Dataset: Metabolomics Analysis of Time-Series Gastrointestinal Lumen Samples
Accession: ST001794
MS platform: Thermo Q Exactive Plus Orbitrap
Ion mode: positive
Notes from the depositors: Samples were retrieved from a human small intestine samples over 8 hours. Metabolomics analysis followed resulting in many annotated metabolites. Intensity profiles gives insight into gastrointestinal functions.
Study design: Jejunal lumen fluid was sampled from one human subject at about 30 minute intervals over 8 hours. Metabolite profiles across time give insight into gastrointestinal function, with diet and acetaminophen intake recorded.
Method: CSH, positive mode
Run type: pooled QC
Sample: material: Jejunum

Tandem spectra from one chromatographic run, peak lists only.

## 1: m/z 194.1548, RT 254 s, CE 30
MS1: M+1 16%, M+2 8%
98.0602 1
135.0444 4
194.1546 100

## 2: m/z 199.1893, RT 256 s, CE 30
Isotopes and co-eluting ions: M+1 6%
74.0965 1
83.0857 1
100.0761 1
197.0548 1
199.1894 100

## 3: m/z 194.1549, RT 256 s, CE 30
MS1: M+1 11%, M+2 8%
98.0604 1
135.0446 4
194.1547 100

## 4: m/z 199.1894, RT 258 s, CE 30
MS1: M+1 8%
74.0967 1
83.0858 1
199.1894 100

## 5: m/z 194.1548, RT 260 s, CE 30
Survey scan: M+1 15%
98.0604 1
135.0444 4
194.1547 100

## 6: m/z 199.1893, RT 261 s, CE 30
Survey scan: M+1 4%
74.0966 1
199.1895 100

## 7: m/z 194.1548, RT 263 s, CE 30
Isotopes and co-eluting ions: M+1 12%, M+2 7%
98.0603 1
135.0444 4
194.1547 100

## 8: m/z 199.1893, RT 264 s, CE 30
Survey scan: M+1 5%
74.0967 1
83.0858 1
199.1895 100

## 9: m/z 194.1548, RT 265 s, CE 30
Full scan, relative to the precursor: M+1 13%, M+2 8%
98.0603 1
135.0445 4
194.1546 100

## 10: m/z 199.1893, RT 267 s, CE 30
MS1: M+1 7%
74.0965 1
100.0759 1
199.1894 100

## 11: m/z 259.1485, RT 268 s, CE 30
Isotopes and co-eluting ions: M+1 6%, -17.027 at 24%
160.0193 20
197.1089 100

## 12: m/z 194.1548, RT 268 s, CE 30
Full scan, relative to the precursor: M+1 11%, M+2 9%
98.0603 1
135.0444 4
194.1546 100

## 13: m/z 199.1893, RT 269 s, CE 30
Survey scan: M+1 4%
74.0966 1
83.0859 1
199.1895 100

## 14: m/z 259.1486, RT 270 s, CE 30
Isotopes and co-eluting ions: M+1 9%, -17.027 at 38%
87.6536 89
130.3821 100
132.6275 78
167.8907 81

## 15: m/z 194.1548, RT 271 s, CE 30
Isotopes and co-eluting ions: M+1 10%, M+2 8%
98.0602 1
135.0446 5
194.1547 100

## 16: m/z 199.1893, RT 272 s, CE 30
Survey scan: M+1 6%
74.0966 1
83.0858 1
199.1895 100

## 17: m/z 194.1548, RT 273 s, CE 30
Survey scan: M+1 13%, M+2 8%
98.0601 1
135.0446 4
194.1547 100

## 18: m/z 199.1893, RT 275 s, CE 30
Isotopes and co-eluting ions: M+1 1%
74.0966 1
83.0858 1
84.0889 1
199.1894 100

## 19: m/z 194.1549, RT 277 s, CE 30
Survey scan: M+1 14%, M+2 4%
98.0603 1
135.0445 4
194.1547 100

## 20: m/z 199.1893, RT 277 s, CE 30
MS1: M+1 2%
74.0965 1
199.1894 100

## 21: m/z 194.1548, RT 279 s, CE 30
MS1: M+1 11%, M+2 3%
84.0445 1
98.0601 1
135.0446 4
194.1546 100

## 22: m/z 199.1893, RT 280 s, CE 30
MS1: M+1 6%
74.0967 1
83.0858 1
100.0761 1
199.1894 100

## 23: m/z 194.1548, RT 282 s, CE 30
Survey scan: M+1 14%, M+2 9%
98.0603 1
135.0444 4
194.1547 100

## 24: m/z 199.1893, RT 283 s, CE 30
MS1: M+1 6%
74.0965 1
83.0856 1
199.1895 100

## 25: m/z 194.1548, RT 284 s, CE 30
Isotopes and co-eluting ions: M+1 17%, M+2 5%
98.0605 1
135.0445 4
194.1546 100

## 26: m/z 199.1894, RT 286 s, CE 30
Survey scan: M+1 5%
74.0965 1
84.0891 1
100.0759 1
199.1895 100

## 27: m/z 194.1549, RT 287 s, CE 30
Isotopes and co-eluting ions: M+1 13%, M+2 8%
98.0603 1
135.0444 5
194.1547 100

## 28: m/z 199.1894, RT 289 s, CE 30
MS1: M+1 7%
74.0966 1
83.0856 1
199.1895 100

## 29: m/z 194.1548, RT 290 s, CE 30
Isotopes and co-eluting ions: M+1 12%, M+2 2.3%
98.0603 1
135.0446 4
194.1547 100

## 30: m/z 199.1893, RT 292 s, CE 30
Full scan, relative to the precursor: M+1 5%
74.0967 1
83.0858 1
98.1048 1
111.1172 1
199.1894 100

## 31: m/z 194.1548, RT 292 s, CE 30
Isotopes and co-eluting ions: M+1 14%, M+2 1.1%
98.0603 1
135.0444 4
194.1546 100

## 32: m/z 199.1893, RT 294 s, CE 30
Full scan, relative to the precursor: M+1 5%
74.0966 1
100.0760 1
199.1895 100

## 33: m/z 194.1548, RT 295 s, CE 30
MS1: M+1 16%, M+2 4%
135.0445 4
194.1547 100

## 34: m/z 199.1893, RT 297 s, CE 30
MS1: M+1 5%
74.0967 1
196.9346 1
199.1894 100

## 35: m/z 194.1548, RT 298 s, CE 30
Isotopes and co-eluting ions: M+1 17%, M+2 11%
98.0604 1
135.0444 4
194.1546 100

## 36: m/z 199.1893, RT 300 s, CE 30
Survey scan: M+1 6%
74.0967 1
100.0761 1
199.1894 100

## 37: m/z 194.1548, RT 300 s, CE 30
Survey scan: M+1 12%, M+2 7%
84.0444 1
98.0603 1
135.0447 4
194.1547 100

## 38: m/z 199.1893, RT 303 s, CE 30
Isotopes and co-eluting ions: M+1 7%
74.0967 1
111.1170 1
196.9469 1
199.1895 100

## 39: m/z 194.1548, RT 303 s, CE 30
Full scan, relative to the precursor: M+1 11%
98.0601 1
135.0445 4
194.1547 100

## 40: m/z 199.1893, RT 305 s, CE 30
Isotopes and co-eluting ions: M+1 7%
74.0966 1
199.1894 100

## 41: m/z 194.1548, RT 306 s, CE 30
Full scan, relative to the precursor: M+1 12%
98.0604 1
135.0444 4
194.1547 100

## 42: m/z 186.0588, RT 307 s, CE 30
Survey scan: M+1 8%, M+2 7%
93.0577 1
106.0655 6
168.0482 2
186.0588 100

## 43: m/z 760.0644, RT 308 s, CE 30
86.0967 10
125.0003 5
184.0740 100
185.0774 16

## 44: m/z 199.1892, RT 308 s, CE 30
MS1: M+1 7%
74.0966 1
199.1894 100

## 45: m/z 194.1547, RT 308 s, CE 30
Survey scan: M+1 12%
98.0604 1
135.0446 4
194.1546 100

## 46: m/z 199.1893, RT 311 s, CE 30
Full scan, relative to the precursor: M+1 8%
74.0966 1
199.1894 100

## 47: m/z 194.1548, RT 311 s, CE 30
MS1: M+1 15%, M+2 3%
98.0602 1
135.0444 4
194.1546 100

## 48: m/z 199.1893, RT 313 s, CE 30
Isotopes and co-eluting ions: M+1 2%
74.0968 1
199.1894 100

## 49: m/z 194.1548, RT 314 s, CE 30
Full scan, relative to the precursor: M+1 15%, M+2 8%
98.0604 1
135.0447 4
194.1547 100

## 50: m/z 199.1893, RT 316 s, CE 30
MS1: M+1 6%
74.0965 1
196.9622 1
199.1894 100

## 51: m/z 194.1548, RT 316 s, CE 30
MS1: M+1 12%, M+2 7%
98.0603 1
135.0446 4
194.1547 100
